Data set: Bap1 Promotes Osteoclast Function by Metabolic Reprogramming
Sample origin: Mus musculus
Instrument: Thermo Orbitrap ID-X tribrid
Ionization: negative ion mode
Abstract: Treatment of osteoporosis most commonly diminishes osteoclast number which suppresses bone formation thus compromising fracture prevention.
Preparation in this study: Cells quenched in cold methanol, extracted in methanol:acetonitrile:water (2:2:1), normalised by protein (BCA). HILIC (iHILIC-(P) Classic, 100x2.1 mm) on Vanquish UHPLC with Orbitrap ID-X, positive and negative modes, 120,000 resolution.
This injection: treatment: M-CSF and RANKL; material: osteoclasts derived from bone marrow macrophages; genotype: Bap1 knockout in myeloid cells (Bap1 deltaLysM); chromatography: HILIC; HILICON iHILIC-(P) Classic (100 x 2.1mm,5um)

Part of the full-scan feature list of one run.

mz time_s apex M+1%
156.950 684 2.7e3 -
87.004 684 2.3e3 -
494.844 684 1.4e3 -
146.036 684 1.3e3 -
94.993 686 5.4e3 -
141.021 686 4.1e3 -
93.019 686 3.7e3 -
592.831 686 2.4e3 -
478.792 686 2.4e3 -
184.061 686 1.3e3 -
96.970 687 1.8e4 -
123.902 687 1.7e4 -
166.054 687 1.2e4 -
88.004 687 9.3e3 -
147.946 687 2.3e3 -
130.041 687 2.2e3 -
112.004 687 1.7e3 -
213.186 687 1.6e3 -
548.869 687 1.6e3 -
213.150 687 1.4e3 -
410.859 687 1.4e3 -
134.047 689 1.9e4 -
154.947 689 7.1e3 -
172.958 689 6.6e3 -
114.020 689 6.0e3 -
416.866 689 5.6e3 -
636.795 689 1.9e3 -
278.887 689 1.6e3 -
256.918 689 1.3e3 -
112.986 691 4.2e4 -
93.009 691 3.7e4 -
75.009 691 2.1e4 -
87.009 691 2.0e4 -
126.905 691 9.8e3 -
438.849 691 2.5e3 -
172.063 691 2.3e3 -
340.916 691 2.2e3 -
460.831 691 2.1e3 -
153.030 691 2.0e3 -
274.887 691 1.7e3 -
145.052 691 1.7e3 -
516.825 691 1.4e3 -
97.030 691 1.4e3 -
166.957 693 3.4e4 -
122.968 693 1.1e4 -
116.072 693 1.0e4 -
162.958 693 9.1e3 -
156.944 693 7.4e3 -
135.056 693 1.5e3 -
123.902 699 1.4e4 -
188.938 701 3.7e4 -
124.983 703 6.9e3 -
114.936 703 5.4e3 -
642.781 703 4.9e3 -
479.834 703 4.2e3 -
280.921 703 3.5e3 -
718.764 704 4.7e4 -
579.805 704 2.2e4 -
258.913 704 2.1e4 -
399.883 704 1.7e4 -
498.900 704 1.6e4 -
468.857 704 1.4e4 -
441.863 704 1.3e4 -
628.831 704 1.3e4 -
100.010 704 8.9e3 -
758.745 704 7.6e3 -
446.846 704 5.5e3 -
536.817 704 3.6e3 -
243.979 704 3.5e3 -
522.861 706 4.4e4 -
588.838 706 4.0e4 -
652.783 706 3.6e4 -
824.716 706 3.3e4 -
163.994 706 3.2e4 -
665.782 706 3.2e4 -
559.808 706 2.1e4 -
685.778 706 1.8e4 -
665.771 706 1.6e4 -
228.926 706 1.5e4 -
102.990 706 1.5e4 -
632.795 706 1.4e4 -
600.819 706 1.4e4 -
620.815 706 1.3e4 -
453.852 706 1.3e4 -
109.986 706 1.2e4 -
444.896 706 1.1e4 -
567.833 706 1.1e4 -
131.968 706 1.0e4 -
206.975 706 9.6e3 -
417.903 706 9.2e3 -
738.750 706 9.2e3 -
86.975 706 7.8e3 -
324.885 706 7.5e3 -
99.043 706 7.0e3 -
294.914 706 6.7e3 -
673.787 706 6.6e3 -
414.869 706 6.0e3 -
246.898 706 6.0e3 -
340.917 706 3.8e3 -
237.932 708 4.0e4 -
559.817 708 4.0e4 -
718.753 708 3.8e4 -
166.994 708 3.8e4 -
652.792 708 3.1e4 49
173.497 708 2.9e4 -
579.813 708 2.9e4 -
588.830 708 2.9e4 -
401.370 708 2.3e4 -
203.987 708 2.3e4 -
272.958 708 2.1e4 -
399.885 708 2.1e4 36
232.966 708 2.0e4 -
449.884 708 1.7e4 -
295.405 708 1.5e4 -
188.934 708 1.5e4 -
378.923 708 1.4e4 -
468.853 708 1.4e4 -
694.793 708 1.4e4 -
229.966 708 1.3e4 -
356.403 708 1.3e4 -
166.953 708 1.2e4 -
180.961 708 1.2e4 -
188.944 708 1.2e4 -
685.769 708 1.2e4 -
600.811 708 1.1e4 -
429.890 708 1.1e4 -
628.822 708 1.1e4 -
226.979 708 1.1e4 -
375.923 708 1.0e4 -
758.758 708 1.0e4 -
620.806 708 9.8e3 -
108.007 708 9.7e3 -
343.920 708 9.5e3 -
564.877 708 9.3e3 -
694.804 708 9.2e3 -
228.940 708 9.2e3 -
771.747 708 8.9e3 -
373.869 708 8.5e3 -
632.785 708 7.6e3 -
508.850 708 7.2e3 -
574.822 708 7.1e3 -
242.945 708 6.6e3 -
420.864 708 4.6e3 -
269.959 709 4.4e4 -
522.866 709 4.4e4 -
125.981 709 4.3e4 -
392.938 709 4.2e4 -
362.891 709 4.0e4 -
253.927 709 3.9e4 -
359.891 709 3.7e4 -
348.387 709 3.4e4 50
227.948 709 3.2e4 -
335.905 709 3.1e4 -
124.002 709 3.0e4 -
343.896 709 2.9e4 -
250.940 709 2.9e4 -
213.971 709 2.9e4 -
368.384 709 2.7e4 63
484.852 709 2.6e4 -
230.948 709 2.6e4 -
146.980 709 2.4e4 -
402.882 709 2.2e4 -
168.973 709 2.2e4 -
396.903 709 2.1e4 -
211.953 709 1.9e4 -
498.905 709 1.6e4 -
673.769 709 1.5e4 -
309.951 709 1.4e4 -
319.935 709 1.4e4 -
668.766 709 1.4e4 -
587.797 709 1.4e4 -
356.375 709 1.4e4 -
144.972 709 1.4e4 -
564.869 709 1.3e4 -
312.914 709 1.2e4 -
378.921 709 1.2e4 -
335.930 709 1.2e4 -
375.921 709 1.2e4 -
449.862 709 1.1e4 -
661.788 709 1.0e4 -
673.798 709 9.7e3 -
144.980 709 9.6e3 -
526.832 709 9.2e3 -
409.386 709 9.1e3 -
302.919 709 8.7e3 -
68.089 709 8.4e3 -
489.856 709 8.2e3 -
298.906 709 8.2e3 -
484.887 709 7.7e3 -
465.857 709 7.5e3 -
268.933 709 5.1e3 -
145.979 711 4.1e4 -
206.950 711 4.0e4 -
416.871 711 3.6e4 -
189.943 711 3.4e4 -
458.909 711 3.2e4 -
484.848 711 2.9e4 -
228.958 711 2.8e4 -
356.904 711 2.7e4 -
205.974 711 2.6e4 -
